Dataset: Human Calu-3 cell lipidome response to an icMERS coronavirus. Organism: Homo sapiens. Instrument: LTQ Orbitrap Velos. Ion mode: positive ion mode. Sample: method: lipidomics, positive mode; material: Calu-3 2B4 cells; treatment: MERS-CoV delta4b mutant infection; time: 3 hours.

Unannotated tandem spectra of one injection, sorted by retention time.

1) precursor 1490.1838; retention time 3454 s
strong (>30%): 744.6891 746.6661
medium (5-30%): 758.6769 760.7094 927.7346 929.6743
weak (<5%): 720.6150 747.5511 770.7140 831.7644 1431.2474

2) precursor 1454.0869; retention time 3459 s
strong (>30%): 364.2934 752.6245 753.6428
medium (5-30%): 365.2786 389.3403 390.3813 611.6799 612.6532 702.6024 703.7191 924.7727 925.8324 974.8807 975.9072

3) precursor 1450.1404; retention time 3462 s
strong (>30%): 746.8436 747.7645 748.7036
weak (<5%): 385.3859 606.8630 607.7019 702.7169 705.8789 724.8025 732.6849 744.7078 745.7435 770.8960 971.1722

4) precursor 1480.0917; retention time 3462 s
strong (>30%): 720.6372 734.6591 746.6223 747.7007 760.7036
medium (5-30%): 732.7253 733.7072 748.6956 774.7297 776.8549 777.7286 778.7468 917.5916 1421.1464

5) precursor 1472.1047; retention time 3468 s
strong (>30%): 629.6316 630.6688 770.6979 771.6018
medium (5-30%): 364.2227 561.6866 627.6792 702.6614 703.6458 723.6703 911.6759 994.0515 1455.1150
weak (<5%): 894.5514

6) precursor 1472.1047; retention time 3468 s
strong (>30%): 629.6773 770.6146
medium (5-30%): 364.4252 564.8600 702.7176 768.8317 848.4603 992.9758 1411.0852
weak (<5%): 339.3123 363.3734 709.7822 1188.6722 1472.1174

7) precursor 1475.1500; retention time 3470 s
strong (>30%): 629.6500 630.5787 632.7397 703.7855 770.8381 771.7266 772.5546
medium (5-30%): 365.2500 631.8577 656.7765 692.6508 704.7213 747.5429 955.9365

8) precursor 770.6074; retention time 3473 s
strong (>30%): 184.0259 629.6528
medium (5-30%): 710.6203 711.5980
weak (<5%): 504.4139 709.6455

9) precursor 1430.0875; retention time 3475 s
strong (>30%): 390.3269 702.6183 728.5917 950.8650
medium (5-30%): 339.3163 364.2985 561.6049 587.6264
weak (<5%): 462.3706 684.7626 710.6964 726.8741 729.2571 1289.0657

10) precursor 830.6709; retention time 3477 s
strong (>30%): 183.9396 631.6199 645.6261 771.6676
medium (5-30%): 630.6534 647.6582 689.7170 732.6165 748.7976 771.0101 772.6624 787.4034 812.7000 813.5528

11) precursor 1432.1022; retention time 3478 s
strong (>30%): 390.2854 702.6660 703.6398 704.6414 728.7040 729.6657 730.6611 951.9288 952.8839
medium (5-30%): 339.3352 340.2887 364.2615 391.3077 563.6222

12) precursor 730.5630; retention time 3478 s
strong (>30%): 184.0730 339.2889 340.2924 341.2950
medium (5-30%): 266.2850 390.2771 391.2789 392.2821 730.5732
weak (<5%): 244.2280 293.3057 561.5333 630.8660 712.5515

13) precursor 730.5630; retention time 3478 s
strong (>30%): 390.3220 391.3058 392.2787 712.6587
medium (5-30%): 183.9745 339.3106 340.2858 341.3108
weak (<5%): 293.3423 561.6319 589.5934

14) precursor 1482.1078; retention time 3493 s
strong (>30%): 720.7187 762.7363
medium (5-30%): 719.7352 728.4883 729.6252 734.6962 735.7711 736.8544 747.7435 753.7177 754.6918 761.7654 763.7266 776.7950

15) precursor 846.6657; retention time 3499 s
strong (>30%): 787.6384 788.6921
medium (5-30%): 183.9890 661.6057 705.6445 786.6871
weak (<5%): 283.3262 552.4564 564.3101 605.6805 659.7612 663.6882 789.7158 828.8433

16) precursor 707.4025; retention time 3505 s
strong (>30%): 322.0421 351.3895 690.3768
medium (5-30%): 184.0168 333.3589
weak (<5%): 237.2546 263.3075 371.1169 566.6511 587.6141 609.6548 687.8616 689.0356

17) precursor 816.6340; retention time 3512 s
strong (>30%): 183.9809
medium (5-30%): 184.9936 185.9700 757.6700 773.5520
weak (<5%): 369.2834 505.4711 551.7582 675.6486 693.5828 798.8040

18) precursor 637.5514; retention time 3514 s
strong (>30%): 307.3229
medium (5-30%): 305.3170 311.2970 581.3561 619.6863
weak (<5%): 199.2252 213.2081 227.2351 289.3195 309.3305 313.3259 333.3743 563.7301 601.7411

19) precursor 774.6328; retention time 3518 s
strong (>30%): 184.0527 731.6058
medium (5-30%): 185.0320 186.0464 414.3431 633.6526 651.6765
weak (<5%): 463.3182 481.4124 650.7357

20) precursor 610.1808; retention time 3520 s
strong (>30%): 221.0844 355.0696
medium (5-30%): 149.0448 239.0950 266.9990 281.0511 285.0096 299.0615 400.9843 415.0368
weak (<5%): 147.0657 326.9655 344.9764 418.9949

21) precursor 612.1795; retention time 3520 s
strong (>30%): 221.0842 355.0696 356.0703 357.0674
medium (5-30%): 149.0448 222.0848 223.0806 281.0509 283.0482 285.0094 287.0065 299.0613 402.9821 417.0340

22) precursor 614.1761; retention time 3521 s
strong (>30%): 149.0448 221.0842 223.0806 287.0066 357.0673 358.0677 359.0652
medium (5-30%): 222.0850 268.9958 283.0482 285.0097 301.0587 355.0692 356.0703

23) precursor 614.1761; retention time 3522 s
strong (>30%): 356.1413 357.1282 358.1040 359.0737
medium (5-30%): 283.0539 355.1312 373.1012 581.1913
weak (<5%): 221.0897 223.0593 269.1214 375.1172 580.1926 597.1368

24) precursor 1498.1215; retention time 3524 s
strong (>30%): 605.6572 746.5510 752.5552
medium (5-30%): 361.2506 392.2588 611.6617 996.8619
weak (<5%): 608.6955 735.6162 747.3455 750.5565 763.7021 769.7745 986.7413

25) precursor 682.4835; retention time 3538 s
strong (>30%): 664.5819 665.6190
medium (5-30%): 283.3474 297.2629 311.3531 425.3762 426.4430 536.5547 537.7551 558.6651 562.7578 584.6944 622.4749 624.4177

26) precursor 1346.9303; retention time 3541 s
strong (>30%): 609.6148 689.5040 724.2007 727.6315 810.8685 848.7098 888.6286 1036.4648 1108.9706
medium (5-30%): 578.5647 736.9547 923.5370 1287.4425 1302.3462

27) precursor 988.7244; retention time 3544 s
strong (>30%): 646.7657 970.9380
medium (5-30%): 352.1562 557.4400 566.8028 628.7863 681.6609 788.7782 806.7471 808.8481 826.0532 826.8355 928.8886 930.8043

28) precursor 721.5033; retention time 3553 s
strong (>30%): 184.0101
medium (5-30%): 184.9638 580.7307
weak (<5%): 597.7121 601.7089 703.8054

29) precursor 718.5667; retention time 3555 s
strong (>30%): 183.9962 378.2981 379.3062 380.3017 577.6192
medium (5-30%): 339.3164 340.3083 341.2979 365.2805 392.3212 393.3182 394.3367 699.6581 700.6322

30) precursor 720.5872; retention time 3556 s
strong (>30%): 183.9864
medium (5-30%): 579.6246
weak (<5%): 184.9865 379.3459 380.3366 381.3663 578.7174 605.6198 702.6442

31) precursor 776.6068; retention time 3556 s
strong (>30%): 164.0082 184.0731 733.5129
medium (5-30%): 120.9660 145.9978 307.2987 414.2739 465.2367 613.5546 635.5365
weak (<5%): 185.0768 445.2686 483.2484 653.5477

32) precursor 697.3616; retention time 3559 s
strong (>30%): 323.3553 340.0392 680.2720
medium (5-30%): 305.3171
weak (<5%): 209.2625 599.6066 677.7966 678.7755

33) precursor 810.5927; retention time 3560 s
strong (>30%): 146.9818 184.0732 605.5505 627.5318
medium (5-30%): 467.2534 606.5533 628.5355 751.5236 810.6003
weak (<5%): 109.1010 124.9998 265.2524 469.2678 752.5275

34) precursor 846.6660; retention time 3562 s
strong (>30%): 661.7079 705.6614 787.6393
medium (5-30%): 183.9823 660.6946 788.6943
weak (<5%): 659.6901 663.6950 745.6685 748.7334 786.6917 802.9335 803.6745 828.6144

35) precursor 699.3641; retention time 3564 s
strong (>30%): 323.2845 324.3337 325.3141 681.3283 682.4025
medium (5-30%): 305.3552 306.3422 340.0496 341.0808 342.0492
weak (<5%): 140.0608 209.1328 280.3045 680.1296

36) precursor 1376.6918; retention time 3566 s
strong (>30%): 796.8838 810.7238 850.5461 984.8643 1192.0597 1301.9386 1333.2665 1346.9857 1358.2504 1359.2534
medium (5-30%): 769.0927 925.7936 957.0226 1317.1676

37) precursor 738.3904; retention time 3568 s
strong (>30%): 695.5316
medium (5-30%): 294.2885 295.2861 378.2665 400.2601
weak (<5%): 163.8998 266.2237 361.2702 414.2803 575.6312 597.5652 615.6088 696.2484 720.6124

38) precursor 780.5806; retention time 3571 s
strong (>30%): 388.3234 392.3453 393.3338 394.3246 418.3729 639.6379 762.6628
medium (5-30%): 363.3351 387.3313 389.3411 390.3630 421.3719 721.5916 761.7194

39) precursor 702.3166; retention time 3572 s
strong (>30%): 339.2891 702.3211
medium (5-30%): 266.2862 364.2601
weak (<5%): 95.0849 97.1004 109.1011 124.9139 184.0735 265.2527 311.2567 313.2766 456.8442 535.8063

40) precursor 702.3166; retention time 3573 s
strong (>30%): 339.3129 364.3426
medium (5-30%): 684.5748
weak (<5%): 390.3978 392.3790 685.5476

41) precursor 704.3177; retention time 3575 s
strong (>30%): 704.3230
medium (5-30%): 184.0731
weak (<5%): 110.8651 180.1943 271.2679 313.3693 341.7202 356.8512 386.9994 399.9493 416.8492 564.4258 577.3865 613.2339

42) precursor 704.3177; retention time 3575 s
strong (>30%): 184.0062 364.2658 365.2752 563.6794 686.7339
medium (5-30%): 184.9516 340.3262 341.2492 366.3250 378.2370 392.4210 393.4198 685.6605 687.5815

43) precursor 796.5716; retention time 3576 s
strong (>30%): 184.0731 655.5657
medium (5-30%): 369.3360
weak (<5%): 95.0852 124.9997 185.0769 203.1793 330.2787 656.5737

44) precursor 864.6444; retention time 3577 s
strong (>30%): 184.0417
medium (5-30%): 679.6865 782.7196 804.7151 805.6957
weak (<5%): 526.4492 552.4384 578.5924 653.8113 680.7130 681.7040 777.7060 803.7461 846.7314

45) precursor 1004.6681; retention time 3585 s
strong (>30%): 219.0526 550.3828 786.5104 948.6562
medium (5-30%): 365.2179 384.1891 494.2855 568.4006 640.3895 696.4465 820.6293 834.6729 892.6373 986.7922

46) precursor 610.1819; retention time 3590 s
strong (>30%): 149.0447 221.0842 266.9987 281.0509 285.0094 299.0612 355.0694 400.9839
medium (5-30%): 147.0655 239.0947 326.9652 344.9760 415.0367 418.9955

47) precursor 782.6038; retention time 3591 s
strong (>30%): 146.9818 184.0733 418.3399 599.4953 723.5305
medium (5-30%): 390.3084 391.3150 392.3237 417.3363 419.3429 577.4968 577.5708 600.4990 724.5367

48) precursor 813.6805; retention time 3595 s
strong (>30%): 184.0429
medium (5-30%): 207.9349 628.6612 753.6486 754.6982 771.6252
weak (<5%): 606.7451 627.6710 629.6656 715.7405 726.7083 752.7261 755.7818 795.8640

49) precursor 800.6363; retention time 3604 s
strong (>30%): 183.9680
medium (5-30%): 184.9482 659.6307 740.6084 757.5781
weak (<5%): 185.9642 414.2997 507.3344 658.7040 677.6390 739.6313 741.6054 756.8557 782.7211

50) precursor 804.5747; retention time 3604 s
strong (>30%): 184.0731
medium (5-30%): 164.0083 185.0768 760.5331 761.5366
weak (<5%): 120.9659 124.9996 186.0776 414.2757 415.2769 640.5740 641.5845 662.5559 663.5601

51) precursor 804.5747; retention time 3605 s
strong (>30%): 184.0093 760.6629 761.6635
medium (5-30%): 184.9945 414.3647 415.3694 418.3416 446.4064 605.6635 662.7052 663.6849 680.6956 786.7433
weak (<5%): 759.6666

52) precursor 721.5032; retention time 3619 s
strong (>30%): 183.9912
medium (5-30%): 185.0059 580.6853
weak (<5%): 186.0439 371.0811 565.6804 566.8243 597.6457 623.5767 661.6569 663.5953 702.9212 703.7262 704.5686

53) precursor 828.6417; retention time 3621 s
strong (>30%): 184.0131
medium (5-30%): 629.7003 785.6993
weak (<5%): 440.3777 564.4825 643.7485 687.7054 705.7264 768.6461 769.7189 784.7302 810.8666 811.6780

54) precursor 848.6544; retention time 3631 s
strong (>30%): 184.0732 848.6574
weak (<5%): 124.9999 185.0769

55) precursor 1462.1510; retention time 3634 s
strong (>30%): 392.4063 730.7275 731.7579 732.7335 983.0522
medium (5-30%): 339.3558 340.3314 364.1945 393.4156 589.7225 590.7717 980.5999 981.4357 1321.0951

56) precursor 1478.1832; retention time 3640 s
strong (>30%): 605.7280 704.6017 706.6788 718.8712 732.6996 747.6382 748.7419 760.8096 772.7690 774.8290 775.7053 795.8002 877.6616 1460.1403

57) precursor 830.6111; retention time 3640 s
strong (>30%): 184.0731 385.2732
medium (5-30%): 185.0768 348.3620 446.3390
weak (<5%): 91.0538 93.0695 95.0851 105.0695 107.0854 119.0852 131.0853 145.1011 186.0779

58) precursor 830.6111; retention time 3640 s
strong (>30%): 446.3994
medium (5-30%): 385.3208 812.7046
weak (<5%): 184.0189 348.4159 447.3019 645.7222 689.8376

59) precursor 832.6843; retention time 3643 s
strong (>30%): 183.9791 446.3665 447.3726 448.3839 773.5632
medium (5-30%): 385.2688 386.2689 387.2949 418.3357 633.7657 647.7697 670.7783 691.7091 814.6957

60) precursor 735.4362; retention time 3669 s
strong (>30%): 183.9657 361.3436 379.3336 594.6253
medium (5-30%): 321.9934 589.5711 592.6485 593.6324 611.5927 615.6260 637.5864 717.7705 718.4377
weak (<5%): 716.8303
